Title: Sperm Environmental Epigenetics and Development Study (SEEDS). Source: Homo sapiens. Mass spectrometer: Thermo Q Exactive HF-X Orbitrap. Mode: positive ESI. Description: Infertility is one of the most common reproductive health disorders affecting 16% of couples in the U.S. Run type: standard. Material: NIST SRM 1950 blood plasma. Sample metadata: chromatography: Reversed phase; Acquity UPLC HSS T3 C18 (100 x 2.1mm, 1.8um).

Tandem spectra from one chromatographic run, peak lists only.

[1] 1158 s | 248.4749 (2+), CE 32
major, above 25% of base peak: 146.9739 159.0645 188.0218 220.4434 227.4515 227.9520 236.4571 289.9156
moderate, 5-25%: 96.9377 99.0442 147.9912 189.0080 234.0317 235.0100

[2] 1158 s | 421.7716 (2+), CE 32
major, above 25% of base peak: 184.0735 412.7835
moderate, 5-25%: 86.0964 125.0001 251.1243 259.0018 336.1849 337.1833 412.2880 413.2834 506.3592
minor, below 5%: 236.2378 262.2545 318.1744

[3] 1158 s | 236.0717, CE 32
major, above 25% of base peak: 107.9617 108.9595 125.9717 174.0061 176.0233
moderate, 5-25%: 51.9404 83.9304 104.9488 106.9445 106.9631 127.9685 175.9987 207.9689 208.0487

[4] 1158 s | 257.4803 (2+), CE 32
major, above 25% of base peak: 125.0257 180.9616 194.9779 196.9560 202.8863 210.9719 224.9879
moderate, 5-25%: 140.0681 217.8808 218.8807 219.8816 227.4502 228.9831 242.9989

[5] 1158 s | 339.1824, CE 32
major, above 25% of base peak: 174.9902 185.0121 189.0058 202.8738 203.0216 218.8681 220.8843 304.9416 310.9304 322.9520 328.9426
moderate, 5-25%: 131.0001 199.0264 292.9173

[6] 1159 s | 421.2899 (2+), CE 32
major, above 25% of base peak: 184.0735 412.7841
moderate, 5-25%: 86.0965 125.0006 251.1234 262.2544 318.1707 336.1859 337.1824 411.7855 412.2872 506.3607
minor, below 5%: 256.0003 335.1687

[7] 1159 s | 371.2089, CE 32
major, above 25% of base peak: 170.9949 174.9904 185.0116 189.0058 199.0262 202.8735 203.0215 218.8680 220.8841 304.9413 310.9313 311.2954 322.9518 339.1834

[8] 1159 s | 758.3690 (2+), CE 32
major, above 25% of base peak: 184.0736
moderate, 5-25%: 439.9139 596.9011 598.8920
minor, below 5%: 125.0000 405.8747 435.9225 453.9267 594.8968 599.8972 612.8986 771.8708 916.8542 917.8328

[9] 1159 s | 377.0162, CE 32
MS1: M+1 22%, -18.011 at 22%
major, above 25% of base peak: 296.9529 340.4050 348.4121 349.4082 358.4151
moderate, 5-25%: 202.8748 220.8875 278.9439 316.9598 321.3823 328.4047 337.4079 348.9098 356.4183

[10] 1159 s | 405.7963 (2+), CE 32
major, above 25% of base peak: 86.0963 104.1073 323.2450 341.2530 396.3094 488.2950 506.3609
moderate, 5-25%: 57.0705 71.0857 95.0860 163.0159 302.7973 305.2342 507.3536

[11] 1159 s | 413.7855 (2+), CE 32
major, above 25% of base peak: 86.0965 184.0735 301.1417 321.2108 339.2199 506.3597
moderate, 5-25%: 91.0544 124.9993 189.0142 323.2227 335.1658 341.2383 492.3775 507.3604

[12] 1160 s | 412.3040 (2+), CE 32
major, above 25% of base peak: 184.0734 403.2986 412.3015
moderate, 5-25%: 86.0969 104.1077 129.5247 162.9468 180.9577 242.6285 251.1223 256.0032 262.2546 318.1710 403.8030

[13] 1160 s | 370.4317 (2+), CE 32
major, above 25% of base peak: 189.0059 202.8732 220.8832 304.9417 310.9326 311.2947 322.9522 339.1830
moderate, 5-25%: 185.0117 203.0206 218.8684 292.9220 324.9492 338.1837

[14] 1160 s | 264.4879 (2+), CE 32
major, above 25% of base peak: 227.4515 227.9519 234.4593 236.4572
moderate, 5-25%: 96.9376 128.9637 146.9742 220.4432 220.9442 229.4500 234.9599 236.9570 243.4656 289.9188

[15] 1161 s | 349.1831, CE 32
major, above 25% of base peak: 349.1833
moderate, 5-25%: 200.8794 216.8728 218.8918 302.9465 320.9600
minor, below 5%: 139.0162 214.8988 228.8713 232.9041 255.7307 272.9824 284.9374 338.9671

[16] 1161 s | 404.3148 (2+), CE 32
major, above 25% of base peak: 104.1065 234.6404 242.0659 395.3108 395.8086
moderate, 5-25%: 67.0541 86.0955 322.8342 411.8367 486.3280 504.3538

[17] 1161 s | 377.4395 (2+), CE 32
major, above 25% of base peak: 340.4020 349.4079 349.9075 358.4142
moderate, 5-25%: 278.9430 296.9532 316.9612 321.3783 328.4020 328.9057 331.3987 340.9024 348.9117 356.4190

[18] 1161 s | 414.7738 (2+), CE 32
major, above 25% of base peak: 86.0964 91.0541 184.0745 321.2084 322.2151 337.1664 492.3830 506.3616 507.3661
moderate, 5-25%: 124.9995 189.0072 338.1631 339.2173 340.2253

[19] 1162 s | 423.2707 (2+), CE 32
major, above 25% of base peak: 86.0964 184.0735 340.1809 506.3608 507.3632
moderate, 5-25%: 125.0000 163.0150 185.0775 189.0061 190.0034 338.1748 339.1810 413.7843 447.2890

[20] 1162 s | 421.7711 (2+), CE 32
major, above 25% of base peak: 184.0736 412.7841 506.3597
moderate, 5-25%: 86.0965 124.9999 251.1232 259.0021 318.1717 335.1637 336.1836 337.1822 412.2840 413.2872 507.3637

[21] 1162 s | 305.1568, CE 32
major, above 25% of base peak: 202.8733 218.8680 219.8749 220.8838 305.1578
moderate, 5-25%: 51.9403 67.9350 201.8656 203.8793 216.8896 221.8848 234.8999 242.9051 290.9625

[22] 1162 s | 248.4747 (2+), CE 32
major, above 25% of base peak: 146.9749 147.9900 159.0641 188.0211 220.4430 227.4514 227.9507 234.0269 236.4579
moderate, 5-25%: 96.9379 186.0059 229.4487 233.1549 289.9178

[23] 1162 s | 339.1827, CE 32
major, above 25% of base peak: 185.0117 189.0056 202.8737 218.8684 220.8843 304.9412 310.9308 322.9519 328.9418
moderate, 5-25%: 170.9955 174.9902 203.0210 203.8780 292.9164

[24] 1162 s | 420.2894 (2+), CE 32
major, above 25% of base peak: 184.0733 256.0027 410.7867 411.2847 411.7849
moderate, 5-25%: 86.0962 104.1074 250.1200 250.6165 255.0063 262.2523 420.2887
minor, below 5%: 404.3143 506.3611

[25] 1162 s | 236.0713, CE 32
major, above 25% of base peak: 51.9403 107.9616 108.9596 125.9723 174.0060 175.9982 176.0228
moderate, 5-25%: 83.9299 105.0336 106.9436 106.9637 127.9678 130.9438 221.9543

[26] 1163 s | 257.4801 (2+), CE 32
major, above 25% of base peak: 125.0264 180.9613 194.9779 196.9561 202.8883 210.9719 217.8829 218.8810 224.9872 227.4529
moderate, 5-25%: 200.8930 214.9657 219.8788 242.9985

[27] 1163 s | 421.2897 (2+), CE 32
major, above 25% of base peak: 184.0734 412.7837 506.3601
moderate, 5-25%: 86.0964 125.0001 251.1194 256.0052 262.2539 335.1695 336.1853 337.1826 355.1897 411.7851 412.2845

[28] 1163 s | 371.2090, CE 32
major, above 25% of base peak: 202.8737 218.8682 220.8835 304.9416 310.9324 311.2946 322.9519
moderate, 5-25%: 185.0107 189.0059 292.9204 312.2982 324.9497 328.9425 339.1817

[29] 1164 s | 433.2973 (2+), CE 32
major, above 25% of base peak: 184.0734 256.0032 424.2927 424.7940
moderate, 5-25%: 86.0966 255.0066 262.2528 264.2679 423.7946 433.3022
minor, below 5%: 81.0700 95.0855 104.1073 237.9914

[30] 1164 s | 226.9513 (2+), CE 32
major, above 25% of base peak: 90.9768 134.9586 180.9645 182.9621 184.9414 212.9722 215.0402
moderate, 5-25%: 104.9480 106.9640 152.9727 162.9546 170.9253 185.9121 187.9284
